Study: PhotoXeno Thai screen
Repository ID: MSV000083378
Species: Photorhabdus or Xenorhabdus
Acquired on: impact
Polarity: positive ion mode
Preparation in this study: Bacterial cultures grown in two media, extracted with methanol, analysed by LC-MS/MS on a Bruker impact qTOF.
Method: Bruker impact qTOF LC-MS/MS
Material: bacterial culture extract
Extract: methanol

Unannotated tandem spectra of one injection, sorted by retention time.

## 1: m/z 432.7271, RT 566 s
very strong: m/z 383.1972	432.7312
strong: m/z 383.6986
medium: m/z 310.6614	333.6632	360.1942	360.6982	384.1984
weak: m/z 311.1604	334.1651

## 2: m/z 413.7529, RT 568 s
very strong: m/z 119.0847	120.0803
strong: m/z 156.1379	169.1333	183.1129	184.1332	197.1281	267.1705
medium: m/z 171.1490	217.1541

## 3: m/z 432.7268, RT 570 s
very strong: m/z 383.1960
strong: m/z 119.0848	135.0803	303.1215	319.6675	333.6602	360.1942	360.6987	383.6969	432.7320

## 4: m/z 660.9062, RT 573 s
very strong: m/z 370.2352	483.3164
strong: m/z 124.0803	146.0925	214.1451	342.2393	449.7216	450.2229	554.3401
medium: m/z 329.1776

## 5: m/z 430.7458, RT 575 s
very strong: m/z 120.0799	190.1226	301.1546
strong: m/z 169.1332	217.1548	218.1176
medium: m/z 197.1284	199.1443	302.1582	319.1656

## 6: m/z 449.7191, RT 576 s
very strong: m/z 400.1894	449.7236
strong: m/z 400.6909
medium: m/z 327.6528	336.6579	350.6541	377.1854	377.6885	401.1925
weak: m/z 351.1564

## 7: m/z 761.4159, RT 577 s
very strong: m/z 197.1274	296.1973	413.2787
strong: m/z 169.1364	217.1557	254.1826	400.1856	401.6906	450.7228	758.4454

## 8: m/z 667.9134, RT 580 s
very strong: m/z 267.1707	384.2499
strong: m/z 196.1332	214.1441	285.1813	356.2539	497.3333	561.3511
medium: m/z 143.1171	385.2520

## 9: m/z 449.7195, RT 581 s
very strong: m/z 400.1882	449.7233
strong: m/z 400.6915
medium: m/z 311.2581	350.6538	351.1597	377.1881	377.6870	401.1924
weak: m/z 312.2636

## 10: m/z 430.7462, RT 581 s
very strong: m/z 120.0801	190.1226	301.1553
strong: m/z 169.1331	217.1537	218.1172
medium: m/z 191.1264	197.1289	302.1570	302.1862

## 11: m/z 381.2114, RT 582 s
very strong: m/z 132.1014
medium: m/z 117.0695	130.0844	131.0852	133.1042	314.2476	332.2592	360.2534	361.2563	378.2636

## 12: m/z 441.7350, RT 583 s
very strong: m/z 190.1240	299.2608	405.3001
strong: m/z 121.0990	268.2617	279.1367	279.1922	300.2605	369.1936	438.2005
